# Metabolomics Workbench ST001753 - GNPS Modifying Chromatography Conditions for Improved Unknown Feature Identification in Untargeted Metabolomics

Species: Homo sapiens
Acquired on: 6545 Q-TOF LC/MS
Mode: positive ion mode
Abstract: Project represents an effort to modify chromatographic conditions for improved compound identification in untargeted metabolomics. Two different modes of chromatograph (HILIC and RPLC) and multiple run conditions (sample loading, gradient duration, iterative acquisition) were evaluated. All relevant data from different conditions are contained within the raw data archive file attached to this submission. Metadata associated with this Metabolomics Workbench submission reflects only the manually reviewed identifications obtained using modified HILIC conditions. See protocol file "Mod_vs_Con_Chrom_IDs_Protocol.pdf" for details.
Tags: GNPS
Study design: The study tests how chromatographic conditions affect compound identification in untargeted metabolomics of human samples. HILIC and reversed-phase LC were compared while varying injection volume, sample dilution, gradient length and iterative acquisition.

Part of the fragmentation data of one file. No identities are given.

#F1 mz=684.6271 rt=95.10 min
57.0713(0.024); 71.0859(0.046); 135.1153(0.010); 179.1769(0.025); 185.1127(0.016); 207.0278(0.012); 273.2211(0.019); 278.9965(0.022); 284.2938(0.012); 285.2969(0.016); 303.2215(0.012); 317.2078(0.028); 341.0160(0.025); 369.3431(0.034); 383.3109(0.010); 396.2536(0.009); 403.2813(0.008); 405.2966(0.017); 409.3194(0.015); 429.0906(0.010); 455.8660(0.020); 457.3235(0.038); 477.7718(0.014); 481.8329(0.010); 569.4557(0.011); 578.4658(0.012); 597.4753(0.016); 614.4661(0.011); 621.6270(0.011); 622.6272(0.010); 625.2092(0.011); 626.3057(0.019); 639.3738(0.017); 639.6455(0.041); 666.6172(0.010); 684.6234(1.000).

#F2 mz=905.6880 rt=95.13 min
46.0662(0.025); 57.0696(0.035); 107.0867(0.044); 117.0668(0.021); 184.0741(0.112); 186.0802(0.045); 259.1448(0.024); 283.0179(0.068); 309.2277(0.017); 313.2011(0.019); 359.2973(0.023); 373.2223(0.017); 428.3612(0.017); 576.4897(0.029); 590.4791(0.019); 603.5189(0.088); 605.5319(0.062); 606.5372(0.024); 608.5447(0.025); 613.4757(0.030); 614.4858(0.051); 623.4169(0.018); 624.3743(0.017); 625.2768(0.021); 645.4694(0.026); 654.6528(0.023); 744.3781(0.019); 745.5981(0.017); 746.5947(0.098); 778.6024(0.045); 837.6780(0.701); 838.6820(0.108); 870.7261(0.040); 887.6636(0.019); 888.6652(0.017); 905.6827(1.000).

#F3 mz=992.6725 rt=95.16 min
46.0657(0.098); 57.0691(0.041); 74.0981(0.022); 146.9823(0.037); 183.0475(0.021); 226.9458(0.040); 233.9954(0.021); 323.0073(0.026); 325.0031(0.227); 342.1517(0.030); 593.1705(0.021); 675.4434(0.024); 741.6241(0.032); 783.4763(0.027); 793.6046(0.025); 812.6023(0.031); 849.1000(0.032); 865.5999(0.088); 866.6093(0.026); 874.6592(0.049); 875.6469(0.025); 875.6896(0.023); 924.6819(1.000); 925.6776(0.326); 992.6786(0.236).

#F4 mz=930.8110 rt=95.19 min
43.0539(0.023); 46.0656(1.000); 57.0709(0.023); 91.0552(0.026); 109.1017(0.040); 309.2173(0.027); 339.2804(0.023); 463.3428(0.038); 477.3557(0.025); 489.3548(0.048); 491.3728(0.023); 577.5186(0.052); 601.5178(0.028); 603.5288(0.020); 613.4811(0.125); 615.4963(0.142); 771.6151(0.092); 863.6940(0.054); 877.7293(0.056); 895.7357(0.141).

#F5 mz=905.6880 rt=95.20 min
46.0640(0.027); 60.0796(0.075); 74.0976(0.041); 83.0872(0.028); 85.1006(0.053); 179.1019(0.036); 184.0729(0.137); 185.0722(0.041); 226.9437(0.029); 283.0162(0.088); 284.0223(0.038); 331.1737(0.036); 339.2509(0.039); 340.2843(0.077); 506.1350(0.028); 571.4755(0.071); 575.4978(0.025); 576.5065(0.081); 594.5102(0.031); 603.4894(0.026); 604.5225(0.071); 605.5390(0.076); 607.5513(0.059); 608.5576(0.052); 613.4749(0.026); 645.4774(0.061); 646.4813(0.034); 654.6213(0.028); 778.5942(0.025); 837.6792(0.710); 838.6791(0.150); 870.7217(0.029); 871.6675(0.035); 874.6581(0.036); 888.6906(0.026); 905.6855(1.000).

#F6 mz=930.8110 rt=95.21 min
46.0655(1.000); 69.0688(0.023); 113.0957(0.021); 263.2349(0.021); 277.2148(0.022); 451.3423(0.024); 489.3571(0.067); 491.3670(0.063); 577.5147(0.060); 601.5233(0.061); 603.5314(0.026); 613.4781(0.110); 615.4954(0.087); 616.4966(0.030); 771.6134(0.104); 772.6124(0.042); 863.6900(0.022); 877.6848(0.023); 877.7214(0.033); 895.7377(0.126); 896.6732(0.032).

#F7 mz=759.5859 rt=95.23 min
46.0641(0.033); 56.0497(0.028); 64.9764(0.035); 125.0017(0.021); 135.1144(0.028); 158.9620(0.032); 181.0249(0.052); 184.0718(0.760); 185.0719(0.045); 261.1098(0.020); 320.1770(0.021); 371.3537(0.022); 391.2393(0.079); 479.3261(0.024); 503.3751(0.045); 605.1815(0.016); 688.9517(0.025); 694.5920(0.020); 727.4715(0.021); 736.3439(0.039); 759.5818(1.000).

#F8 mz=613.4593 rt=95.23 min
89.0593(0.016); 100.1112(0.017); 135.1160(0.083); 152.0996(0.012); 199.1764(0.043); 245.1118(0.410); 246.1182(0.161); 263.9308(0.033); 285.1596(0.047); 340.2950(0.033); 387.2677(0.052); 418.0327(0.010); 546.3464(0.024); 567.3922(0.035); 597.5381(0.035); 613.4599(1.000).

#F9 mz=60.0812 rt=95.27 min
42.0349(0.162); 43.0287(0.054); 44.0498(1.000); 45.0571(0.063); 60.0808(0.498).

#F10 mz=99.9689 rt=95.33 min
41.0401(0.200); 44.0128(0.081); 44.0500(1.000); 55.0550(0.274); 55.9350(0.177); 58.0300(0.547); 67.9346(0.124); 70.0663(0.203); 71.9289(0.734); 72.0812(0.501); 72.9383(0.257); 82.0638(0.038).

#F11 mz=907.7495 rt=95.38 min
83.0850(0.312); 85.1016(0.402); 111.1149(0.457); 184.0694(0.297); 185.0800(0.287); 217.1595(0.286); 257.1837(0.359); 261.2139(0.348); 263.2429(0.185); 267.2106(0.315); 306.2428(0.311); 331.2202(0.213); 336.2208(0.325); 354.2715(0.254); 489.3650(0.314); 546.4503(0.190); 568.1842(0.271); 593.4581(0.489); 595.4603(0.378); 601.5151(0.325); 603.5391(0.625); 605.5345(0.254); 623.4964(0.461); 627.4556(0.275); 627.5254(0.377); 627.5488(0.232); 793.5645(0.214); 794.5368(0.194); 839.6928(0.348); 873.6900(1.000); 875.7158(0.337); 901.6970(0.195).

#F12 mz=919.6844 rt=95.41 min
57.0711(0.063); 86.0973(0.048); 109.0997(0.037); 171.1143(0.022); 179.1004(0.023); 193.1617(0.023); 194.1033(0.038); 211.1286(0.038); 269.1302(0.023); 285.2153(0.042); 343.2292(0.028); 364.1602(0.029); 484.3704(0.025); 501.3603(0.031); 574.4791(0.023); 577.5212(0.048); 582.4545(0.032); 583.4700(0.034); 592.5192(0.031); 621.4537(0.025); 640.4521(0.043); 648.4800(0.031); 668.6259(0.043); 695.6148(0.029); 757.5425(0.040); 792.6194(0.081); 851.6959(0.792); 851.7878(0.042); 852.7101(0.162); 853.6873(0.024); 866.4814(0.021); 901.7066(0.037); 902.7040(0.047); 903.4891(0.024); 915.6642(0.030); 919.6788(1.000).

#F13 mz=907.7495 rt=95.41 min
56.0583(0.434); 79.0532(0.572); 86.0967(0.284); 97.0995(0.289); 173.1212(0.227); 184.0722(0.808); 185.0755(0.850); 200.1559(0.296); 229.1376(0.300); 250.2370(0.216); 274.1866(0.292); 305.2377(0.293); 310.2240(0.312); 334.1628(0.385); 335.2132(0.366); 397.3376(0.289); 546.4520(0.316); 556.2291(0.220); 578.5135(0.404); 593.4504(0.537); 595.4698(0.614); 601.5101(0.233); 623.4941(1.000); 624.5067(0.496); 625.5092(0.476); 627.4497(0.372); 627.5358(0.359); 629.4761(0.227); 651.4450(0.309); 839.6443(0.242); 851.6495(0.280); 873.6901(0.982); 876.4461(0.217); 891.0566(0.218).

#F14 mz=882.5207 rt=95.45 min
83.0850(0.019); 91.0546(0.017); 109.0995(0.009); 123.1140(0.017); 135.0808(0.014); 135.1172(0.017); 184.0704(0.058); 185.0791(0.013); 186.0721(0.015); 203.0523(0.011); 257.1850(0.016); 283.0168(0.308); 284.0217(0.043); 286.9853(0.012); 308.1058(0.008); 313.2670(0.017); 524.8331(0.008); 545.4556(0.013); 547.4636(0.008); 567.4450(0.008); 573.4857(0.036); 593.4521(0.032); 595.2700(0.011); 600.5004(0.033); 611.4560(0.018); 621.2252(0.011); 621.4754(0.008); 622.4878(0.094); 623.4967(0.019); 627.5228(0.009); 648.3810(0.011); 662.9740(0.008); 819.6215(0.008); 847.6769(0.086); 848.6812(0.016); 882.5167(1.000).

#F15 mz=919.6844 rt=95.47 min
60.0567(0.039); 158.9681(0.018); 166.0571(0.019); 184.0729(0.035); 187.1479(0.019); 239.2104(0.016); 302.9532(0.023); 307.2010(0.058); 325.2654(0.038); 490.3484(0.016); 573.4814(0.079); 576.4943(0.050); 577.5087(0.031); 609.2942(0.027); 609.5102(0.015); 627.4716(0.019); 629.4764(0.030); 668.6242(0.027); 792.6181(0.044); 842.5107(0.023); 851.6960(0.725); 852.7012(0.125); 853.2626(0.019); 857.1038(0.018); 860.5822(0.028); 883.6971(0.020); 896.5667(0.071); 904.0333(0.021); 919.6812(1.000).

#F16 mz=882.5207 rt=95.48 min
57.0699(0.012); 91.0548(0.015); 119.0830(0.016); 121.1020(0.025); 133.0985(0.014); 184.0690(0.014); 185.0716(0.013); 186.0759(0.018); 215.1801(0.010); 229.1924(0.013); 231.2009(0.008); 259.2053(0.013); 283.0190(0.288); 284.0211(0.045); 285.0182(0.010); 285.2368(0.008); 507.4102(0.009); 545.4539(0.019); 547.4705(0.010); 566.4851(0.013); 567.4390(0.013); 573.4904(0.019); 593.4427(0.020); 599.5009(0.011); 600.5115(0.046); 621.4843(0.036); 622.4869(0.116); 623.4996(0.012); 629.4625(0.011); 641.4885(0.011); 644.2822(0.012); 702.4526(0.009); 789.6583(0.012); 839.6860(0.009); 847.6837(0.089); 882.5175(1.000).

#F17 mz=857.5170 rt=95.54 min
81.0707(0.018); 92.0571(0.011); 107.0484(0.015); 108.0498(0.010); 121.1014(0.009); 184.0714(0.070); 185.0768(0.039); 233.1881(0.011); 259.2083(0.010); 261.2206(0.009); 265.0031(0.009); 283.0171(0.446); 284.0240(0.021); 293.2104(0.014); 310.2180(0.009); 496.4401(0.012); 547.4692(0.010); 558.4134(0.011); 568.4351(0.010); 575.5000(0.053); 597.4797(0.056); 621.4603(0.010); 629.4728(0.019); 822.6619(0.011); 823.6729(0.031); 833.5566(0.012); 857.5123(1.000).

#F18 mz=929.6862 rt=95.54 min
46.0661(0.136); 74.0963(0.030); 81.0689(0.026); 105.0675(0.018); 147.1171(0.016); 184.0723(0.023); 219.1747(0.017); 333.1933(0.015); 351.2628(0.026); 383.2114(0.017); 401.3356(0.024); 441.3650(0.025); 491.3695(0.031); 531.3975(0.050); 532.4037(0.063); 533.4231(0.016); 575.5071(0.016); 576.4995(0.029); 596.4752(0.029); 598.4957(0.027); 599.4952(0.024); 600.4979(0.049); 611.4556(0.015); 612.4613(0.014); 613.4763(0.032); 614.4848(0.086); 619.4701(0.018); 630.4790(0.024); 771.6083(0.029); 876.7214(0.041); 877.7189(0.014); 883.6356(0.016); 894.7224(0.147); 895.7314(0.021); 902.9057(0.014); 929.6830(1.000).

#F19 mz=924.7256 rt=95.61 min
119.0849(0.063); 175.0760(0.058); 179.1013(0.062); 243.2159(0.073); 286.3110(0.032); 291.1945(0.054); 293.2113(0.110); 309.2444(0.095); 316.2640(0.034); 325.9967(0.041); 367.2450(0.076); 573.4781(0.089); 597.4868(0.324); 604.4605(0.049); 627.4601(0.361); 628.4653(0.109); 629.4655(0.162); 630.4839(0.135); 641.5580(0.051); 653.4720(0.054); 671.4857(0.067); 681.5074(0.046); 713.1128(0.046); 741.6086(0.050); 833.6501(0.043); 856.5787(0.040); 856.6776(0.034); 865.6105(0.136); 866.6122(0.065); 878.6796(0.035); 879.4644(0.049); 880.4923(0.073); 889.6906(0.079); 907.7126(0.041); 908.7138(0.051); 924.7130(1.000).

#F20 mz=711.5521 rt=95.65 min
74.0965(0.178); 179.1800(0.006); 218.2014(0.007); 221.2232(0.018); 281.8336(0.006); 315.9199(0.008); 340.0780(0.019); 369.3467(0.025); 411.3433(0.031); 429.2963(0.007); 431.3001(0.010); 433.3308(0.033); 453.3128(0.011); 457.3316(0.005); 458.3304(0.018); 461.3611(0.011); 483.3351(0.034); 489.3984(0.007); 511.3765(0.008); 567.4418(0.009); 635.2816(0.014); 637.9754(0.018); 642.9818(0.008); 652.4543(0.009); 653.4666(0.011); 663.5416(0.011); 679.4667(0.010); 679.5450(0.016); 683.6599(0.014); 695.5878(0.027); 711.5516(1.000).

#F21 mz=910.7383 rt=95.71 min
46.0660(1.000); 74.0956(0.114); 137.1344(0.174); 143.0655(0.154); 145.1005(0.182); 184.0729(0.138); 226.9486(0.080); 258.1834(0.078); 261.2208(0.116); 282.1870(0.066); 436.3426(0.090); 521.4543(0.079); 523.4364(0.066); 557.4736(0.106); 581.4704(0.067); 594.4641(0.105); 597.4462(0.071); 597.4875(0.079); 598.4957(0.110); 601.5066(0.074); 603.5259(0.066); 607.5443(0.065); 613.4733(0.082); 624.4866(0.082); 626.3919(0.105); 626.5251(0.163); 627.5054(0.088); 639.5026(0.101); 684.5240(0.088); 816.3284(0.105); 847.6875(0.097); 875.6521(0.126); 875.7064(0.863); 876.4195(0.084); 876.7151(0.174); 902.4671(0.089).

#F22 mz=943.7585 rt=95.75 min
59.0597(0.010); 100.1111(0.016); 107.0869(0.035); 146.9791(0.012); 149.1280(0.013); 184.0746(0.022); 190.1655(0.023); 295.2255(0.011); 367.2423(0.032); 531.0677(0.012); 546.8176(0.012); 577.5173(0.011); 593.3533(0.009); 595.4747(0.019); 601.5084(0.029); 639.7871(0.012); 658.4097(0.010); 659.4621(0.008); 661.4986(0.013); 687.4875(0.010); 700.6058(0.015); 740.6845(0.022); 808.5869(0.017); 817.5894(0.010); 832.5884(0.010); 852.6927(0.010); 852.7808(0.014); 875.6625(0.046); 876.6804(0.103); 884.6089(0.014); 891.6856(0.012); 906.5388(0.009); 913.7315(0.010); 921.4367(0.014); 925.6416(0.030); 943.7514(1.000).

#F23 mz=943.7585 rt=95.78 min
93.0675(0.022); 146.9785(0.013); 199.1429(0.017); 217.1417(0.014); 280.2253(0.018); 301.2155(0.007); 394.2588(0.011); 571.4696(0.016); 575.5072(0.008); 579.4413(0.008); 600.5103(0.016); 601.5240(0.009); 603.5416(0.021); 615.4806(0.009); 634.0522(0.014); 644.4548(0.017); 661.5030(0.024); 663.4761(0.010); 670.4907(0.008); 767.2859(0.012); 794.6239(0.009); 817.6218(0.008); 831.2006(0.012); 836.5841(0.009); 849.6966(0.013); 851.6682(0.009); 875.6725(0.031); 876.6840(0.096); 877.6647(0.008); 877.7308(0.009); 909.8329(0.007); 921.0347(0.015); 925.5350(0.022); 940.5970(0.009); 940.8621(0.015); 943.7557(1.000).

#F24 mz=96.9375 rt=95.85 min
41.0395(1.000); 51.0227(0.610); 54.9368(0.110); 55.0554(0.115); 55.9450(0.287); 78.9937(0.444).

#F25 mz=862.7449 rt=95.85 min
45.0455(0.043); 46.0662(1.000); 83.0854(0.056); 100.1142(0.073); 149.1325(0.035); 151.1435(0.023); 157.1290(0.026); 164.1522(0.025); 199.1776(0.029); 217.0858(0.038); 261.2165(0.038); 296.1624(0.036); 297.2136(0.065); 317.2072(0.025); 339.2851(0.028); 535.4638(0.028); 591.4263(0.026); 602.5143(0.025); 604.4537(0.027); 626.5148(0.032); 630.6075(0.026); 668.6133(0.035); 689.9305(0.039); 743.6268(0.025); 788.7559(0.028); 794.4875(0.021); 794.5652(0.032); 795.3208(0.023); 799.6722(0.029); 827.6450(0.020); 848.6436(0.021); 862.7480(0.076).

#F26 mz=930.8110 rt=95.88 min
46.0657(1.000); 67.0540(0.024); 97.1003(0.030); 124.9976(0.022); 184.0692(0.028); 203.1417(0.020); 261.2169(0.020); 277.2068(0.024); 321.2417(0.033); 491.3641(0.033); 492.3705(0.035); 493.3714(0.046); 534.4177(0.023); 599.5052(0.024); 600.5140(0.036); 601.5100(0.053); 602.5140(0.028); 603.5153(0.025); 613.4830(0.039); 614.4834(0.030); 771.6028(0.030); 795.6362(0.028); 877.7103(0.044); 895.7297(0.102).

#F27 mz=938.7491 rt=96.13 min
46.0658(1.000); 64.9778(0.020); 71.0592(0.022); 72.0793(0.021); 95.0599(0.030); 100.1092(0.065); 118.1204(0.024); 493.3888(0.038); 577.5134(0.025); 595.4655(0.022); 615.4996(0.022); 870.6914(0.028); 875.7021(0.059); 907.5253(0.023).

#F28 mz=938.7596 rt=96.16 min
46.0658(1.000); 74.0967(0.040); 79.0556(0.054); 177.1623(0.033); 363.2535(0.027); 461.3253(0.030); 493.3907(0.038); 589.4803(0.024); 595.4761(0.034); 615.4910(0.028); 625.5092(0.034); 627.2027(0.025); 654.3567(0.020); 771.5910(0.029); 802.5183(0.024); 803.6749(0.033); 875.7115(0.097); 876.6995(0.034); 879.4920(0.021); 894.6722(0.031); 938.7616(0.374).

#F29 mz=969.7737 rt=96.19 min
60.0810(0.026); 74.0946(0.030); 75.0986(0.008); 88.1107(0.048); 100.1124(0.014); 121.0997(0.008); 158.9601(0.011); 175.1440(0.007); 191.1413(0.013); 226.9499(0.029); 259.2089(0.017); 265.2446(0.025); 269.2522(0.012); 413.2297(0.008); 547.4359(0.012); 573.4810(0.018); 601.5142(0.010); 625.5184(0.023); 671.4940(0.018); 672.4756(0.011); 697.5251(0.013); 838.6342(0.019); 842.6218(0.016); 849.6944(0.014); 892.5665(0.026); 900.6852(0.011); 901.6804(0.115); 902.5569(0.007); 902.6791(0.027); 902.7379(0.027); 919.7424(0.020); 924.6372(0.009); 938.2012(0.007); 951.3530(0.008); 952.3935(0.012); 969.7689(1.000).

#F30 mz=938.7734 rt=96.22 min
46.0657(1.000); 95.0601(0.021); 100.1134(0.046); 107.0823(0.020); 161.1334(0.023); 259.2044(0.038); 277.2203(0.027); 493.3916(0.042); 597.4847(0.053); 599.4925(0.021); 871.7180(0.020); 875.7086(0.050).
